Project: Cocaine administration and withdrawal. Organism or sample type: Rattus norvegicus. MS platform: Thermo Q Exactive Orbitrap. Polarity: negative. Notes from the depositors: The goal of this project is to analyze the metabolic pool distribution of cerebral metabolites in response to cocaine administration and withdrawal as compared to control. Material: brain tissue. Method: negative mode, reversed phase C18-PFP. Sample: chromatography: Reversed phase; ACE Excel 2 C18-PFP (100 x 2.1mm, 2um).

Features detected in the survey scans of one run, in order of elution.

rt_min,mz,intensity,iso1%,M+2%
5.07,886.7,1.9e4,-,-
5.07,798.8,8.4e3,-,-
5.07,375.2,7.1e3,-,-
5.07,149.1,6.5e3,-,-
5.07,549.4,5.5e3,-,-
5.07,553.5,5.4e3,-,-
5.07,594.1,5.4e3,-,-
5.07,831.9,5.4e3,-,-
5.08,185.0,2.9e4,21,-
5.08,525.4,2.0e4,49,-
5.08,361.0,1.9e4,-,-
5.08,239.2,1.5e4,-,-
5.08,291.3,1.4e4,-,-
5.08,466.4,1.3e4,-,-
5.08,205.2,8.5e3,-,-
5.08,712.6,6.7e3,-,-
5.08,404.9,6.7e3,-,-
5.08,501.2,6.5e3,-,-
5.08,455.3,6.3e3,-,-
5.08,541.2,6.1e3,-,-
5.08,490.5,5.6e3,-,-
5.08,385.2,1.8e4,-,-
5.08,145.0,1.2e4,-,-
5.08,869.2,7.4e3,-,-
5.08,986.1,7.3e3,-,-
5.08,516.5,5.9e3,-,-
5.08,588.3,5.6e3,-,-
5.08,436.4,5.4e3,-,-
5.09,479.2,1.7e4,-,-
5.09,517.3,1.7e4,-,-
5.09,518.2,1.3e4,-,-
5.09,440.4,8.6e3,-,-
5.09,655.2,7.3e3,-,-
5.09,188.9,6.5e3,-,-
5.09,524.4,6.1e3,-,-
5.09,617.2,5.6e3,-,-
5.10,209.2,2.4e4,-,-
5.10,243.2,2.1e4,-,-
5.10,895.0,1.4e4,-,-
5.10,245.2,1.3e4,-,-
5.10,412.3,1.1e4,-,-
5.10,264.4,7.9e3,-,-
5.10,367.3,6.9e3,-,-
5.10,979.0,6.6e3,-,-
5.10,266.4,6.5e3,-,-
5.10,500.4,5.9e3,-,-
5.10,923.8,5.5e3,-,-
5.10,571.8,5.5e3,-,-
5.10,481.3,5.5e3,-,-
5.11,265.2,1.9e4,-,-
5.11,382.3,1.2e4,-,-
5.11,325.3,1.1e4,-,-
5.11,692.2,5.9e3,-,-
5.11,987.2,5.8e3,-,-
5.11,731.2,5.7e3,-,-
5.11,812.8,5.5e3,-,-
5.11,463.2,2.5e4,33,30
5.11,852.3,9.3e3,-,-
5.11,915.8,8.1e3,-,-
5.11,87.0,6.6e3,-,-
5.11,609.3,6.5e3,62,-
5.11,611.3,6.3e3,-,-
5.11,627.2,5.8e3,-,-
5.11,633.4,5.7e3,-,-
5.12,301.0,2.4e4,29,-
5.12,337.2,1.7e4,-,-
5.12,233.2,1.1e4,-,-
5.12,432.3,8.0e3,-,-
5.12,761.9,7.7e3,-,-
5.12,809.1,7.6e3,-,-
5.12,695.4,6.8e3,-,-
5.12,531.3,6.2e3,-,-
5.12,981.2,5.7e3,-,-
5.12,378.6,5.5e3,-,-
5.13,559.2,1.2e4,-,-
5.13,493.2,1.2e4,-,-
5.13,414.4,9.5e3,-,-
5.13,487.4,7.7e3,-,-
5.13,764.2,7.6e3,-,-
5.13,462.4,7.2e3,-,-
5.13,725.4,6.4e3,-,-
5.13,206.7,5.9e3,-,-
5.13,760.8,5.4e3,-,-
5.14,290.1,3.0e4,-,-
5.14,498.4,1.7e4,-,-
5.14,740.6,1.7e4,-,-
5.14,492.8,1.5e4,-,-
5.14,329.3,1.4e4,-,-
5.14,360.4,9.5e3,-,-
5.14,499.4,9.4e3,44,-
5.14,418.3,9.4e3,-,-
5.14,858.1,8.9e3,57,-
5.14,977.5,8.2e3,-,-
5.14,628.4,7.3e3,-,-
5.14,703.2,7.2e3,-,-
5.14,799.4,6.8e3,-,-
5.14,460.3,6.8e3,-,-
5.14,448.4,3.5e4,45,-
5.14,679.3,2.0e4,58,-
5.14,952.6,7.6e3,-,-
5.14,613.4,7.3e3,-,-
5.15,381.2,1.9e4,-,-
5.15,235.2,1.7e4,27,-
5.15,408.3,1.5e4,-,-
5.15,416.3,1.3e4,-,-
5.15,784.6,1.2e4,-,-
5.15,461.4,9.6e3,-,-
5.15,687.6,8.4e3,-,-
5.15,822.6,8.4e3,-,-
5.15,759.1,8.0e3,-,-
5.15,305.2,7.5e3,-,-
5.15,962.2,7.5e3,-,-
5.15,786.3,6.4e3,-,-
5.15,836.3,6.3e3,-,-
5.15,621.3,5.8e3,-,-
5.15,564.2,5.7e3,-,-
5.15,773.1,5.7e3,-,-
5.16,267.2,3.3e4,-,-
5.16,319.3,3.3e4,28,-
5.16,402.1,3.0e4,-,-
5.16,540.9,1.3e4,-,-
5.16,676.2,8.1e3,-,-
5.16,698.5,7.7e3,-,-
5.16,677.5,7.4e3,-,-
5.16,968.0,6.9e3,-,-
5.16,817.7,6.8e3,-,-
5.16,560.4,6.5e3,-,-
5.16,842.5,5.9e3,-,-
5.16,547.4,5.4e3,-,-
5.16,470.6,3.4e4,-,-
5.16,475.1,2.8e4,-,-
5.16,528.2,1.3e4,-,-
5.16,857.4,1.1e4,-,-
5.16,844.1,1.1e4,-,-
5.16,617.7,1.0e4,-,-
5.16,953.7,9.5e3,-,-
5.16,700.6,9.1e3,-,-
5.16,796.3,7.9e3,63,-
5.16,454.2,6.7e3,-,-
5.16,578.8,6.7e3,-,-
5.16,520.2,6.5e3,-,-
5.16,631.5,6.5e3,-,-
5.16,882.6,6.4e3,-,-
5.16,581.1,6.2e3,-,-
5.17,749.5,3.6e4,-,-
5.17,270.2,2.7e4,-,-
5.17,952.0,2.0e4,-,-
5.17,730.1,1.9e4,-,-
5.17,203.3,1.7e4,-,-
5.17,471.2,1.3e4,-,-
5.17,488.4,1.3e4,-,-
5.17,602.5,1.3e4,-,-
5.17,781.2,1.1e4,51,-
5.17,717.4,1.0e4,-,-
5.17,939.1,9.7e3,-,-
5.17,880.7,9.5e3,-,-
5.17,912.8,9.4e3,-,-
5.17,474.6,8.0e3,-,-
5.17,500.5,7.8e3,-,-
5.17,483.0,7.5e3,-,-
5.17,821.5,7.5e3,-,-
5.17,771.9,7.0e3,-,-
5.17,995.3,6.8e3,-,-
5.17,768.2,6.7e3,-,-
5.17,756.2,6.6e3,-,-
5.17,644.4,6.3e3,-,-
5.17,163.1,6.2e3,-,-
5.17,574.7,6.1e3,-,-
5.17,220.3,6.0e3,-,-
5.17,898.2,6.0e3,-,-
5.17,813.5,5.4e3,-,-
5.17,779.2,5.4e3,-,-
5.18,512.9,2.5e4,19,-
5.18,385.2,2.0e4,-,-
5.18,727.1,2.0e4,61,-
5.18,423.3,1.3e4,-,-
5.18,958.4,1.3e4,-,-
5.18,487.1,1.2e4,-,-
5.18,849.6,1.1e4,-,-
5.18,959.9,1.1e4,-,-
5.18,878.0,9.7e3,-,-
5.18,473.5,9.4e3,-,-
5.18,788.1,9.2e3,-,-
5.18,715.3,8.8e3,-,-
5.18,948.0,8.6e3,-,-
5.18,580.5,7.3e3,-,-
5.18,568.4,6.7e3,-,-
5.18,484.3,6.6e3,-,-
5.18,534.8,6.3e3,-,-
5.18,165.0,6.1e3,-,-
5.18,641.1,6.0e3,-,-
5.18,778.5,5.7e3,-,-
5.18,705.2,2.7e4,-,-
5.18,263.2,2.1e4,-,-
5.18,766.5,2.1e4,-,-
5.18,729.5,1.4e4,-,-
5.18,811.4,1.2e4,-,-
5.18,343.3,1.1e4,-,-
5.18,384.3,1.1e4,-,-
5.18,923.5,9.9e3,-,-
5.18,699.5,8.5e3,-,-
5.18,468.7,8.4e3,-,-
5.18,870.6,7.7e3,-,-
5.18,757.2,6.8e3,-,-
5.18,586.4,6.2e3,-,-
5.18,532.2,5.5e3,-,-
5.18,771.3,5.4e3,-,-
5.18,407.0,5.3e3,-,-
5.19,285.3,3.4e4,-,-
5.19,860.9,1.1e4,-,-
5.19,262.2,1.0e4,-,-
5.19,491.3,8.1e3,-,-
5.19,911.5,8.1e3,-,-
5.19,930.4,7.2e3,-,-
5.19,433.3,7.0e3,-,-
5.19,406.3,6.1e3,-,-
5.19,632.3,5.8e3,-,-
5.19,342.3,5.4e3,-,-
5.20,417.2,1.7e4,-,-
5.20,370.2,1.4e4,-,-
5.20,957.3,1.2e4,-,-
5.20,453.2,1.1e4,-,-
5.20,846.3,1.0e4,-,-
5.20,940.8,8.9e3,-,-
5.20,672.8,8.8e3,-,-
5.20,482.1,8.6e3,-,-
5.20,834.3,7.6e3,-,-
5.20,360.3,7.2e3,-,-
5.20,712.7,6.2e3,-,-
5.20,267.2,1.7e4,-,-
5.20,900.1,1.6e4,-,-
5.20,809.9,9.2e3,-,-
5.20,197.1,9.1e3,-,-
5.20,562.8,8.7e3,-,-
5.20,707.6,6.1e3,-,-
5.20,920.5,5.4e3,-,-
5.21,401.1,3.4e4,-,-
5.21,461.3,2.4e4,-,-
5.21,387.3,2.1e4,-,-
5.21,645.6,1.6e4,-,-
5.21,980.3,1.5e4,-,-
5.21,386.5,1.4e4,-,-
5.21,982.2,1.4e4,-,-
5.21,388.3,1.3e4,-,-
5.21,955.0,1.1e4,-,-
5.21,860.0,9.4e3,-,-
5.21,690.9,9.1e3,-,-
5.21,169.1,8.9e3,-,-
5.21,959.4,8.8e3,-,-
5.21,624.7,8.6e3,-,-
5.21,476.3,8.5e3,-,-
5.21,219.2,8.4e3,-,-
5.21,938.2,8.0e3,-,-
5.21,466.5,7.1e3,-,-
5.21,787.3,6.0e3,-,-
5.22,315.2,2.1e4,18,-
5.22,404.2,1.6e4,-,-
5.22,711.1,1.5e4,59,-
5.22,367.4,1.5e4,-,-
5.22,243.2,1.4e4,-,-
5.22,492.6,1.3e4,-,-
5.22,134.9,1.1e4,-,-
5.22,953.0,9.5e3,-,-
5.22,943.6,9.1e3,-,-
5.22,486.4,8.7e3,-,-
5.22,871.8,8.7e3,-,-
5.22,469.2,8.6e3,-,-
5.22,944.2,7.9e3,-,-
5.22,688.7,7.8e3,-,-
5.22,557.3,7.3e3,-,-
5.22,410.4,7.2e3,-,-
5.22,733.2,6.1e3,-,-
5.22,812.8,5.9e3,-,-
5.22,467.5,5.8e3,-,-
5.22,373.0,3.6e4,-,-
5.22,956.7,2.9e4,90,-
5.22,403.3,2.6e4,-,-
5.22,857.5,1.9e4,-,-
5.22,904.4,1.8e4,-,-
5.22,582.6,1.7e4,-,-
5.22,392.8,1.7e4,-,-
5.22,390.2,1.6e4,-,-
5.22,878.3,1.6e4,41,-
5.22,653.1,1.4e4,-,-
5.22,349.0,1.3e4,-,-
5.22,307.3,1.3e4,-,-
5.22,167.0,1.2e4,-,-
5.22,382.1,1.2e4,-,-
5.22,158.1,1.1e4,-,-
5.22,964.7,9.5e3,-,-
5.22,539.3,9.2e3,-,-
5.22,966.3,9.1e3,-,-
5.22,418.2,9.0e3,-,-
5.22,521.4,8.6e3,-,-
5.22,946.2,8.2e3,-,-
5.22,159.1,7.5e3,-,-
5.22,509.3,6.1e3,-,-
5.22,506.4,5.4e3,-,-
5.23,748.4,1.8e4,-,-
5.23,915.1,1.8e4,-,-
5.23,89.0,1.6e4,-,-
5.23,526.5,1.5e4,-,-
5.23,637.3,1.2e4,-,-
5.23,378.4,1.1e4,-,-
5.23,597.4,1.1e4,-,-
5.23,665.5,1.0e4,-,-
5.23,536.6,1.0e4,-,-
5.23,868.4,8.4e3,-,-
5.23,986.6,8.3e3,-,-
5.23,694.3,8.2e3,-,-
5.23,368.5,7.7e3,-,-
5.23,547.0,6.9e3,-,-
5.23,260.2,6.7e3,-,-
5.23,497.6,6.0e3,-,-
5.23,668.4,5.6e3,-,-
5.24,475.8,3.8e4,-,-
5.24,274.2,3.6e4,-,-
5.24,664.9,3.4e4,-,-
5.24,663.3,3.2e4,-,-
5.24,939.5,2.2e4,-,-
5.24,305.2,2.1e4,-,-
5.24,962.6,2.1e4,32,-
5.24,381.3,2.0e4,-,-
5.24,374.0,1.8e4,-,-
5.24,977.3,1.7e4,-,-
5.24,932.0,1.6e4,-,-
5.24,980.7,1.6e4,-,-
5.24,869.8,1.6e4,-,-
5.24,695.3,1.5e4,35,-
5.24,455.4,1.5e4,-,-
5.24,270.4,1.5e4,-,-
5.24,975.6,1.5e4,-,-
5.24,741.5,1.5e4,-,-
5.24,922.2,1.4e4,-,-
5.24,743.7,1.4e4,-,-
5.24,529.7,1.4e4,-,-
5.24,95.0,1.3e4,-,-
5.24,717.7,1.3e4,-,-
5.24,760.8,1.3e4,61,-
5.24,440.7,1.2e4,-,-
5.24,579.4,1.2e4,-,-
5.24,906.6,1.1e4,-,-
5.24,589.1,1.1e4,-,-
5.24,763.5,1.1e4,65,-
5.24,511.0,9.8e3,-,-
5.24,200.1,9.8e3,-,-
5.24,527.9,9.7e3,-,-
5.24,984.7,9.7e3,-,-
5.24,444.8,9.6e3,-,-
5.24,544.3,9.2e3,-,-
5.24,913.7,8.6e3,-,-
5.24,714.0,8.1e3,-,-
5.24,97.0,7.3e3,-,-
5.24,308.2,7.2e3,-,-
5.24,464.0,3.6e4,-,-
5.24,294.4,2.8e4,-,-
5.24,474.0,2.8e4,-,-
5.24,425.4,2.6e4,-,-
5.24,886.0,2.6e4,-,-
5.24,438.2,2.4e4,-,-
5.24,858.4,2.4e4,-,-
5.24,395.3,2.1e4,-,-
5.24,896.1,1.9e4,-,-
5.24,571.1,1.9e4,-,-
5.24,914.1,1.8e4,-,-
5.24,515.5,1.7e4,-,-
5.24,718.5,1.7e4,-,-
5.24,834.0,1.6e4,-,-
5.24,993.2,1.6e4,64,-
5.24,361.2,1.6e4,-,-
5.24,101.0,1.5e4,-,-
5.24,549.2,1.3e4,-,-
5.24,656.4,1.3e4,66,-
5.24,510.3,1.2e4,-,-
5.24,910.2,1.1e4,-,-
5.24,538.1,1.1e4,-,-
5.24,489.3,9.1e3,-,-
5.24,911.8,8.7e3,-,-
5.24,774.4,8.7e3,-,-
5.24,434.5,7.3e3,-,-
5.24,803.1,7.0e3,-,-
5.24,424.1,5.9e3,-,-
5.25,564.8,2.6e4,-,-
5.25,426.2,2.0e4,-,-
5.25,392.4,1.7e4,-,-
5.25,849.3,1.6e4,-,-
5.25,719.6,1.6e4,42,-
5.25,567.4,1.5e4,-,-
5.25,429.1,1.5e4,-,-
5.25,375.3,1.4e4,-,-
5.25,413.3,1.3e4,-,-
5.25,414.4,1.3e4,-,-
5.25,522.3,1.2e4,-,-
5.25,328.1,1.2e4,-,-
5.25,609.2,1.2e4,-,-
5.25,776.5,1.1e4,-,-
5.25,552.9,1.0e4,-,-
5.25,432.6,7.8e3,-,-
5.25,650.7,7.6e3,-,-
5.25,681.5,6.8e3,-,-
